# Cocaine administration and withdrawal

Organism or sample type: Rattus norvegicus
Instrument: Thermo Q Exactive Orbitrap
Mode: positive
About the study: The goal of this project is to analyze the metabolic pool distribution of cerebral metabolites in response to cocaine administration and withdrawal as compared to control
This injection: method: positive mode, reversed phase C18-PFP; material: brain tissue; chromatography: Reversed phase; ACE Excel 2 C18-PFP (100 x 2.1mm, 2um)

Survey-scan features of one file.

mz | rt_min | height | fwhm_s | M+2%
88.2 | 1.16 | 7.3e4 | 4 | -
336.4 | 1.16 | 3.4e4 | 2 | -
103.2 | 1.18 | 5.7e4 | 28 | -
324.0 | 1.20 | 6.1e4 | 2 | -
227.4 | 1.20 | 4.8e4 | 6 | -
594.3 | 1.20 | 4.7e4 | 2 | -
372.0 | 1.20 | 3.6e4 | 4 | 24
286.4 | 1.20 | 3.5e4 | 2 | -
666.8 | 1.21 | 1.2e5 | 3 | -
96.4 | 1.21 | 3.9e4 | 2 | -
675.1 | 1.22 | 1.3e5 | 3 | -
675.9 | 1.22 | 1.2e5 | 2 | -
648.9 | 1.22 | 8.7e4 | 4 | -
666.1 | 1.22 | 5.3e4 | 2 | -
211.1 | 1.22 | 5.3e4 | 3 | -
740.3 | 1.22 | 4.3e4 | 2 | 12
677.2 | 1.22 | 4.3e4 | 4 | -
677.9 | 1.22 | 3.1e4 | 4 | -
748.2 | 1.22 | 1.4e5 | 3 | -
666.5 | 1.22 | 6.8e4 | 5 | -
685.4 | 1.22 | 4.3e4 | 2 | -
159.2 | 1.22 | 3.2e4 | 19 | -
684.5 | 1.22 | 3.1e4 | 3 | -
729.8 | 1.23 | 5.2e4 | 3 | 19
144.4 | 1.23 | 5.1e4 | 4 | -
730.0 | 1.24 | 7.4e4 | 2 | -
738.4 | 1.24 | 5.9e4 | 4 | -
460.1 | 1.24 | 5.8e4 | 2 | -
810.8 | 1.24 | 5.8e4 | 3 | -
765.6 | 1.24 | 5.0e4 | 3 | -
847.2 | 1.24 | 4.2e4 | 2 | -
325.1 | 1.24 | 4.1e4 | 3 | 24
986.3 | 1.24 | 4.1e4 | 1 | -
758.4 | 1.24 | 3.9e4 | 3 | -
839.2 | 1.24 | 3.9e4 | 4 | -
341.9 | 1.24 | 5.6e4 | 3 | -
811.5 | 1.24 | 4.9e4 | 3 | -
910.3 | 1.25 | 1.1e5 | 3 | -
972.9 | 1.25 | 6.7e4 | 5 | -
896.8 | 1.25 | 5.3e4 | 2 | -
895.9 | 1.25 | 4.8e4 | 2 | -
984.9 | 1.25 | 4.8e4 | 2 | -
823.4 | 1.25 | 4.2e4 | 2 | -
824.2 | 1.25 | 3.9e4 | 2 | -
985.3 | 1.26 | 1.4e5 | 4 | -
982.1 | 1.26 | 1.2e5 | 3 | -
904.8 | 1.26 | 1.1e5 | 2 | -
990.8 | 1.26 | 1.0e5 | 4 | -
999.4 | 1.26 | 8.7e4 | 2 | -
977.7 | 1.26 | 8.2e4 | 2 | -
360.2 | 1.26 | 6.7e4 | 2 | -
896.3 | 1.26 | 4.5e4 | 3 | -
129.2 | 1.26 | 4.5e4 | 6 | -
317.3 | 1.26 | 9.3e4 | 2 | -
146.2 | 1.26 | 8.2e4 | 7 | -
990.5 | 1.26 | 7.9e4 | 4 | -
971.9 | 1.26 | 5.6e4 | 2 | -
281.3 | 1.26 | 5.2e4 | 2 | -
138.3 | 1.26 | 4.8e4 | 5 | -
127.2 | 1.26 | 3.9e4 | 19 | -
304.3 | 1.27 | 8.8e4 | 2 | -
478.2 | 1.27 | 7.9e4 | 1 | 6
269.2 | 1.28 | 6.7e4 | 2 | -
442.1 | 1.28 | 5.0e4 | 3 | -
205.1 | 1.28 | 5.0e4 | 10 | -
177.2 | 1.28 | 5.0e4 | 2 | -
330.8 | 1.28 | 4.5e4 | 2 | -
353.8 | 1.28 | 8.9e4 | 2 | -
376.2 | 1.28 | 7.9e4 | 1 | -
222.2 | 1.28 | 5.8e4 | 3 | -
253.1 | 1.28 | 5.7e4 | 2 | -
369.0 | 1.28 | 5.3e4 | 2 | -
240.4 | 1.28 | 5.2e4 | 4 | -
172.2 | 1.28 | 3.2e4 | 3 | -
223.2 | 1.29 | 1.3e5 | 3 | -
387.1 | 1.29 | 8.9e4 | 2 | -
89.3 | 1.29 | 3.2e4 | 16 | -
386.5 | 1.29 | 3.1e4 | 5 | -
279.3 | 1.30 | 1.1e5 | 7 | -
193.1 | 1.30 | 5.8e4 | 3 | -
213.1 | 1.30 | 4.4e4 | 8 | -
235.1 | 1.30 | 3.4e4 | 3 | -
157.2 | 1.31 | 4.7e4 | 2 | -
385.2 | 1.31 | 4.4e4 | 2 | -
189.3 | 1.31 | 3.7e4 | 3 | -
433.7 | 1.31 | 3.5e4 | 2 | -
329.9 | 1.32 | 1.4e5 | 2 | -
533.8 | 1.32 | 1.2e5 | 2 | -
592.6 | 1.32 | 9.6e4 | 2 | -
674.6 | 1.32 | 9.4e4 | 2 | -
113.2 | 1.32 | 7.4e4 | 2 | -
261.9 | 1.32 | 6.5e4 | 2 | -
140.2 | 1.32 | 3.3e4 | 3 | -
548.6 | 1.32 | 3.3e4 | 2 | -
488.0 | 1.33 | 1.1e5 | 2 | -
607.2 | 1.33 | 3.6e4 | 2 | -
425.2 | 1.33 | 3.1e4 | 1 | -
269.2 | 1.33 | 5.3e4 | 2 | -
326.1 | 1.34 | 1.4e5 | 2 | -
206.2 | 1.34 | 6.8e4 | 2 | -
349.0 | 1.34 | 4.3e4 | 5 | -
268.1 | 1.34 | 3.9e4 | 2 | -
278.1 | 1.35 | 8.3e4 | 2 | -
364.1 | 1.35 | 6.1e4 | 7 | -
201.2 | 1.35 | 5.0e4 | 10 | -
400.0 | 1.35 | 4.8e4 | 2 | -
203.1 | 1.35 | 3.5e4 | 3 | -
361.2 | 1.35 | 1.3e5 | 2 | 13
242.2 | 1.35 | 4.1e4 | 11 | -
255.4 | 1.36 | 6.5e4 | 2 | -
510.1 | 1.36 | 5.6e4 | 2 | 13
232.2 | 1.36 | 3.8e4 | 2 | -
141.2 | 1.36 | 3.8e4 | 7 | -
151.0 | 1.37 | 1.1e5 | 2 | -
180.2 | 1.37 | 8.1e4 | 6 | -
383.1 | 1.37 | 6.9e4 | 2 | -
353.6 | 1.37 | 4.1e4 | 2 | -
101.2 | 1.37 | 4.0e4 | 3 | -
530.3 | 1.37 | 3.8e4 | 2 | -
96.2 | 1.37 | 5.0e4 | 2 | -
226.2 | 1.37 | 3.9e4 | 2 | -
369.8 | 1.37 | 3.7e4 | 2 | -
236.1 | 1.37 | 3.6e4 | 2 | -
324.5 | 1.37 | 3.3e4 | 3 | -
331.0 | 1.38 | 7.7e4 | 2 | -
218.1 | 1.38 | 6.0e4 | 2 | -
311.1 | 1.38 | 5.4e4 | 2 | -
258.0 | 1.38 | 4.1e4 | 2 | -
357.1 | 1.39 | 3.8e4 | 2 | -
221.2 | 1.39 | 4.2e4 | 3 | -
485.8 | 1.39 | 3.9e4 | 2 | -
259.1 | 1.40 | 9.0e4 | 2 | -
161.3 | 1.40 | 4.4e4 | 6 | -
208.1 | 1.41 | 5.9e4 | 1 | -
305.3 | 1.41 | 3.6e4 | 5 | -
359.9 | 1.41 | 5.0e4 | 3 | -
343.1 | 1.41 | 3.4e4 | 2 | -
175.2 | 1.42 | 1.3e5 | 2 | -
117.2 | 1.42 | 4.7e4 | 15 | -
219.1 | 1.42 | 4.4e4 | 2 | -
339.2 | 1.42 | 3.6e4 | 2 | -
211.1 | 1.42 | 3.4e4 | 4 | -
423.8 | 1.43 | 6.2e4 | 4 | -
176.2 | 1.43 | 4.1e4 | 3 | -
247.2 | 1.43 | 3.7e4 | 3 | -
362.1 | 1.43 | 3.4e4 | 1 | -
468.4 | 1.43 | 1.3e5 | 2 | -
577.8 | 1.44 | 4.5e4 | 3 | -
275.4 | 1.45 | 7.2e4 | 4 | -
293.9 | 1.45 | 6.6e4 | 2 | -
248.9 | 1.45 | 5.6e4 | 3 | -
312.3 | 1.45 | 5.5e4 | 4 | -
191.3 | 1.45 | 3.9e4 | 3 | -
334.0 | 1.45 | 3.4e4 | 2 | -
406.7 | 1.45 | 8.3e4 | 2 | -
96.2 | 1.45 | 7.5e4 | 4 | -
221.0 | 1.45 | 5.7e4 | 2 | -
105.2 | 1.46 | 8.7e4 | 2 | -
389.8 | 1.46 | 7.5e4 | 2 | -
244.9 | 1.46 | 4.0e4 | 2 | -
237.1 | 1.46 | 3.8e4 | 2 | -
235.1 | 1.46 | 3.6e4 | 3 | -
220.1 | 1.47 | 9.6e4 | 2 | -
288.3 | 1.47 | 6.4e4 | 2 | -
431.3 | 1.47 | 5.3e4 | 3 | -
216.3 | 1.47 | 3.3e4 | 2 | -
195.9 | 1.47 | 7.5e4 | 2 | -
186.1 | 1.47 | 4.5e4 | 2 | -
162.1 | 1.47 | 4.0e4 | 2 | -
819.5 | 1.48 | 1.0e5 | 2 | -
566.8 | 1.48 | 6.3e4 | 1 | -
279.0 | 1.48 | 1.3e5 | 2 | -
138.2 | 1.48 | 9.8e4 | 1 | -
551.0 | 1.48 | 9.2e4 | 1 | -
329.0 | 1.48 | 6.9e4 | 2 | -
176.1 | 1.48 | 5.9e4 | 3 | -
152.2 | 1.48 | 3.5e4 | 4 | -
195.0 | 1.49 | 9.6e4 | 2 | -
804.6 | 1.49 | 6.8e4 | 1 | -
698.8 | 1.49 | 5.7e4 | 3 | -
561.7 | 1.50 | 6.5e4 | 1 | 25
248.4 | 1.50 | 6.3e4 | 3 | -
667.5 | 1.50 | 3.9e4 | 2 | -
322.8 | 1.50 | 8.1e4 | 1 | -
297.0 | 1.50 | 5.3e4 | 3 | -
299.9 | 1.50 | 3.7e4 | 3 | -
580.8 | 1.50 | 3.6e4 | 2 | -
318.8 | 1.51 | 3.3e4 | 3 | -
375.2 | 1.52 | 7.8e4 | 2 | -
249.0 | 1.52 | 5.3e4 | 4 | -
438.1 | 1.52 | 3.5e4 | 4 | -
379.9 | 1.52 | 1.1e5 | 2 | -
257.2 | 1.52 | 8.0e4 | 2 | -
255.4 | 1.52 | 5.9e4 | 2 | -
510.1 | 1.52 | 5.2e4 | 2 | 22
105.2 | 1.52 | 4.4e4 | 15 | -
209.4 | 1.52 | 3.1e4 | 1 | -
586.3 | 1.53 | 5.0e4 | 2 | -
277.0 | 1.53 | 4.7e4 | 2 | -
397.1 | 1.53 | 3.0e4 | 2 | -
